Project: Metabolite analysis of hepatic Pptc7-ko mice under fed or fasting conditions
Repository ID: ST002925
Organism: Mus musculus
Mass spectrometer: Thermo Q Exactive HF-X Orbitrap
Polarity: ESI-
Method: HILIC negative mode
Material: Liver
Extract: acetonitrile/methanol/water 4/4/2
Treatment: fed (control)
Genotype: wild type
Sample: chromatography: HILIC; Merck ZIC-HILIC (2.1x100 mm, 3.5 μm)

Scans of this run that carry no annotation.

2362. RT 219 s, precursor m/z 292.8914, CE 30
INTENSE: 274.8807
MODERATE: 232.9243 292.8913

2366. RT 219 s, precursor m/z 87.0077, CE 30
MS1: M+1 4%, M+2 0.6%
INTENSE: 87.0077
MODERATE: 59.0128
FAINT: 50.3503 51.4035 51.4888 51.5466 55.6487 64.5939 65.5204 71.7560 72.8201 79.7215 82.9611

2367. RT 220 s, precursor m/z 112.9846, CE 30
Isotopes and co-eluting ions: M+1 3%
INTENSE: 68.9947
MODERATE: 112.9846

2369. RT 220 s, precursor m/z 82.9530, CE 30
INTENSE: 82.9532
FAINT: 66.9582

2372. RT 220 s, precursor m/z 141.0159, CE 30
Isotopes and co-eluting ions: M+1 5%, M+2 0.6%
INTENSE: 59.0127 96.9590
MODERATE: 141.0196
FAINT: 66.9162 85.8935 129.9571 137.9035

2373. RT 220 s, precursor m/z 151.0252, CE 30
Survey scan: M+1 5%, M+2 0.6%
INTENSE: 151.0253
MODERATE: 108.0193

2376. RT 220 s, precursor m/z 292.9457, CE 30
INTENSE: 274.8808
MODERATE: 232.9244

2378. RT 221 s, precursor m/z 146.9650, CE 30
INTENSE: 61.9873
MODERATE: 57.9747
FAINT: 85.8885 146.9648

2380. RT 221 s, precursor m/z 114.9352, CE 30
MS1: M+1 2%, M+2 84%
INTENSE: 114.9353
FAINT: 71.0491 97.0284 97.9304

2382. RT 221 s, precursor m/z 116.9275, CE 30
INTENSE: 116.9276
MODERATE: 99.9248
FAINT: 71.0491 73.0284

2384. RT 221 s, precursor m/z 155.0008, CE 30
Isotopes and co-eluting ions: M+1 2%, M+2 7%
INTENSE: 59.0127
FAINT: 58.9834

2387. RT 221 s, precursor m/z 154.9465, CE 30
INTENSE: 59.0127 154.9465

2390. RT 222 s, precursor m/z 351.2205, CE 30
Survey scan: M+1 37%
INTENSE: 255.2327 351.2173
MODERATE: 137.0347 269.2488 274.8805 292.8914 332.8443
FAINT: 61.9872 176.9285 269.2124 283.2627 308.8521

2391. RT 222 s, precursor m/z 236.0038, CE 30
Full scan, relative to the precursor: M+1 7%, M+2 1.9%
INTENSE: 61.9872 151.0253
MODERATE: 59.0127 217.9092
FAINT: 61.9557 142.9976

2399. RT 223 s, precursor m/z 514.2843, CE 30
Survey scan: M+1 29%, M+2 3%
INTENSE: 514.2843

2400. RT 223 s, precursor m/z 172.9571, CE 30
INTENSE: 154.9465
MODERATE: 172.9572

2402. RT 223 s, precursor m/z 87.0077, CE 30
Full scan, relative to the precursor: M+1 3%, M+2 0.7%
INTENSE: 87.0077
FAINT: 59.0127 62.2281 62.4126 76.5124 77.5195 81.6727

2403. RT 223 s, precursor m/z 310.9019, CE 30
INTENSE: 274.8809 292.8914

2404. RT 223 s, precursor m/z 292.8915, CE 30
INTENSE: 274.8809
MODERATE: 232.9245 292.8915

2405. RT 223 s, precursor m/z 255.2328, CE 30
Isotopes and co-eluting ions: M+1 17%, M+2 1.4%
INTENSE: 255.2329
MODERATE: 154.9465 172.9572
FAINT: 61.9872 176.9286 194.9394 236.8951

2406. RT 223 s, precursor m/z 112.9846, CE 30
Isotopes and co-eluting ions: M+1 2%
INTENSE: 68.9947
MODERATE: 112.9846

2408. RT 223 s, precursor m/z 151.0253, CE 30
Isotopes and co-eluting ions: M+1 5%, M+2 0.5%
INTENSE: 151.0253
MODERATE: 108.0193

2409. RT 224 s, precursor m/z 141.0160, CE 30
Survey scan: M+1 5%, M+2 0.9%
INTENSE: 59.0127 96.9591
MODERATE: 141.0197

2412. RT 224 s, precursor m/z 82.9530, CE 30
INTENSE: 82.9531
FAINT: 66.9581

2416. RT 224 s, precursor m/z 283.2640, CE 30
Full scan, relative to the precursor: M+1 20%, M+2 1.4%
INTENSE: 283.2642
FAINT: 154.9465

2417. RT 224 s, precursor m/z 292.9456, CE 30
INTENSE: 274.8810
MODERATE: 232.9245

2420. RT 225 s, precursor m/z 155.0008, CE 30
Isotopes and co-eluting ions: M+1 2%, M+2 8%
INTENSE: 59.0127
FAINT: 58.9834

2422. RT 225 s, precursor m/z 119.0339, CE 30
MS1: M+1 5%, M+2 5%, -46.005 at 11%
INTENSE: 79.9562
MODERATE: 55.7383 61.9872 65.2873 76.2932 88.2033 95.6108 96.8577 113.2071 113.2118

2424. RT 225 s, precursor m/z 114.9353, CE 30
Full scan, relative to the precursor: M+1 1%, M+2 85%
INTENSE: 114.9353
FAINT: 71.0492 97.9304

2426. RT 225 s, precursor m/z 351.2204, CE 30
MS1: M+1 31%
INTENSE: 255.2327 351.2174
MODERATE: 137.0347 269.2121 269.2484 292.8914 332.8440
FAINT: 176.9286 274.8812 308.8523 314.8735
